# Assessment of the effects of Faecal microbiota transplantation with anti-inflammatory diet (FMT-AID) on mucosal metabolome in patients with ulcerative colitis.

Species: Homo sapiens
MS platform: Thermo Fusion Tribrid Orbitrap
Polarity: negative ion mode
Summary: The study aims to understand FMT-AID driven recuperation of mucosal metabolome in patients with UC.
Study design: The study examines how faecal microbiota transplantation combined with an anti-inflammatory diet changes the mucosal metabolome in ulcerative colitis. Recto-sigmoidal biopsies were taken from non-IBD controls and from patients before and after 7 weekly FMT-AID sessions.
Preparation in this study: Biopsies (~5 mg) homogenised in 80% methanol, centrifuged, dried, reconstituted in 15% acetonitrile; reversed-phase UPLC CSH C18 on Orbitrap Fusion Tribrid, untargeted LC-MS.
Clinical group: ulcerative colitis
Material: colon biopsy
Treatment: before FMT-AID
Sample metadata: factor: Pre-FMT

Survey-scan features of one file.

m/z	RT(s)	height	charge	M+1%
226.0156	141	1.4e4	-	-
246.0620	141	6.6e3	-	-
359.0734	143	1.0e5	1	18
418.0971	143	2.9e4	-	-
383.0845	143	1.1e4	-	-
199.9813	143	1.0e4	-	-
275.0887	143	9.4e3	-	-
273.0731	143	8.1e3	-	-
75.0098	143	7.2e3	-	-
428.1401	145	1.3e4	-	-
413.0866	145	1.3e4	-	-
175.0247	145	1.0e4	-	-
153.0668	145	8.1e3	-	-
456.0839	146	3.6e4	-	-
197.0317	146	2.9e4	-	-
370.9962	146	2.1e4	-	-
118.9984	146	1.4e4	-	-
410.0783	146	1.2e4	-	-
295.0936	146	1.1e4	-	-
541.1730	146	1.1e4	-	-
384.0290	146	1.0e4	-	-
318.0605	146	8.5e3	-	-
175.0419	146	6.3e3	-	-
383.1226	148	1.2e5	1	17
310.0247	148	6.6e4	1	10
316.0415	148	6.3e4	1	14
171.0274	148	4.8e4	-	-
378.0121	148	2.9e4	-	-
300.0256	148	2.6e4	-	-
324.9888	148	2.5e4	-	-
148.0073	148	1.7e4	-	-
238.0253	148	1.6e4	-	-
196.0615	148	1.4e4	-	-
100.0402	148	1.1e4	-	-
325.9971	148	1.0e4	-	-
445.0933	148	9.5e3	-	-
523.0532	148	9.1e3	-	-
333.0518	148	8.8e3	-	-
405.1045	148	8.2e3	-	-
392.9765	148	8.0e3	-	-
247.9625	150	2.3e4	-	-
424.1364	150	2.2e4	-	-
232.9981	150	1.9e4	-	-
91.0063	150	1.6e4	-	-
289.0577	150	1.6e4	-	-
327.9977	150	1.1e4	-	-
281.0434	150	8.8e3	-	-
160.0662	150	6.9e3	-	-
88.0402	152	8.4e4	-	-
198.0384	152	6.5e4	-	-
191.9462	152	2.3e4	-	-
260.0090	152	1.9e4	-	-
392.0771	152	1.1e4	-	-
237.0882	152	8.4e3	-	-
554.1235	154	3.2e4	-	-
91.0015	154	3.0e4	-	-
173.5394	154	2.6e4	-	-
244.0595	154	2.0e4	-	-
290.0651	154	1.9e4	-	-
347.1098	154	1.8e4	-	-
289.0135	154	1.6e4	-	-
243.0206	154	1.4e4	-	-
299.1349	154	1.1e4	-	-
307.0553	154	1.0e4	-	-
333.0321	154	9.5e3	-	-
318.9996	154	7.2e3	-	-
360.9982	155	1.2e5	1	10
341.0299	155	9.0e4	1	12
341.0393	155	8.4e4	-	-
319.0784	155	7.4e4	1	12
357.0553	155	6.4e4	-	-
387.9849	155	5.7e4	-	-
511.1433	155	3.3e4	-	-
331.0785	155	2.5e4	-	-
200.0565	155	2.4e4	-	-
110.0246	155	2.3e4	-	-
284.0257	155	1.9e4	-	-
368.9919	155	1.7e4	-	-
333.0579	155	1.3e4	-	-
455.9724	155	1.2e4	-	-
388.0999	155	1.1e4	-	-
451.1206	155	9.6e3	-	-
72.2667	155	6.9e3	-	-
130.0872	157	1.0e5	1	7
321.0154	157	8.1e4	-	-
406.1046	157	6.6e4	1	13
379.0373	157	6.4e4	-	-
473.0740	157	5.2e4	-	-
164.9570	157	5.0e4	-	-
418.0921	157	4.1e4	-	-
360.0991	157	3.1e4	-	-
370.9978	157	2.4e4	-	-
269.0589	157	2.1e4	-	-
363.1074	157	1.7e4	-	-
140.0352	157	1.7e4	-	-
412.0610	157	1.3e4	-	-
232.9446	157	1.3e4	-	-
280.0137	157	1.2e4	-	-
342.9876	157	1.1e4	-	-
289.0802	157	1.1e4	-	-
373.0203	157	1.1e4	-	-
328.0328	157	9.7e3	-	-
428.0865	157	9.6e3	-	-
491.1939	157	9.0e3	-	-
248.9096	157	8.4e3	-	-
162.0771	157	6.9e3	-	-
450.9734	157	6.5e3	-	-
317.0629	157	6.1e3	-	-
275.0102	159	9.3e4	1	10
276.0176	159	3.5e4	-	-
389.0029	159	2.6e4	-	-
219.0776	159	2.3e4	-	-
260.0454	159	2.1e4	-	-
474.0919	159	1.9e4	-	-
324.9926	159	1.3e4	-	-
243.0706	159	1.3e4	-	-
289.0765	159	1.1e4	-	-
198.0747	159	9.9e3	-	-
365.1027	159	9.5e3	-	-
123.9463	159	9.3e3	-	-
196.9850	159	9.2e3	-	-
116.9145	159	7.7e3	-	-
75.0015	159	7.2e3	-	-
196.8851	159	7.2e3	-	-
278.0182	161	3.1e4	-	-
226.9276	161	1.8e4	-	-
89.0153	161	1.8e4	-	-
231.0201	161	1.6e4	-	-
342.9973	161	1.6e4	-	-
438.9853	161	1.3e4	-	-
317.0209	161	1.1e4	-	-
456.9904	161	1.0e4	-	-
326.9813	161	8.0e3	-	-
103.9201	161	6.5e3	-	-
91.0130	162	4.2e4	-	-
89.0335	162	1.7e4	-	-
336.0598	162	1.6e4	-	-
326.9719	162	1.3e4	-	-
150.0262	162	9.5e3	-	-
183.0662	162	6.4e3	-	-
166.0145	164	5.0e4	-	-
104.0207	164	1.6e4	-	-
116.9307	164	9.1e3	-	-
177.0209	164	7.2e3	-	-
105.0171	166	3.5e4	-	-
157.9008	166	3.1e4	-	-
237.0916	166	2.3e4	-	-
206.9677	166	1.9e4	-	-
437.9675	166	9.3e3	-	-
186.9037	168	2.3e4	-	-
104.9537	168	1.3e4	-	-
142.9137	168	1.3e4	-	-
303.9812	168	1.3e4	-	-
422.0877	168	8.9e3	-	-
243.9471	168	8.9e3	-	-
161.8940	168	7.7e3	-	-
147.0662	168	7.7e3	-	-
180.9125	168	6.8e3	-	-
283.9028	169	5.1e4	-	-
72.9929	169	4.9e4	-	-
242.0106	169	4.6e4	-	-
309.0222	169	3.4e4	-	-
148.9620	169	6.8e3	-	-
75.0157	169	6.6e3	-	-
195.0510	169	6.5e3	-	-
142.9961	171	3.0e4	-	-
159.8938	171	1.3e4	-	-
133.0505	171	1.2e4	-	-
281.9503	171	1.1e4	-	-
325.0324	171	9.5e3	-	-
385.0094	171	8.8e3	-	-
102.9332	171	8.4e3	-	-
196.9411	171	7.2e3	-	-
313.0792	171	6.4e3	-	-
174.0230	173	6.0e4	-	-
350.0720	173	2.8e4	-	-
397.0316	173	2.7e4	-	-
328.0901	173	1.9e4	-	-
205.9327	173	1.6e4	-	-
365.0505	173	1.6e4	-	-
309.9982	173	1.0e4	-	-
291.8747	173	8.1e3	-	-
197.9402	173	7.0e3	-	-
126.9049	173	6.8e3	-	-
303.0836	175	5.5e4	1	16
89.0338	175	1.6e4	-	-
246.1096	175	1.3e4	-	-
291.8652	175	1.3e4	-	-
285.0731	175	1.2e4	-	-
305.0475	175	1.1e4	-	-
465.0190	175	1.0e4	-	-
267.0651	175	8.8e3	-	-
170.9414	175	8.7e3	-	-
155.8740	175	7.9e3	-	-
293.9821	175	6.7e3	-	-
479.9836	175	6.5e3	-	-
91.0129	177	4.1e4	-	-
171.0274	177	3.8e4	-	-
98.9557	177	3.2e4	-	-
403.0486	177	2.5e4	-	-
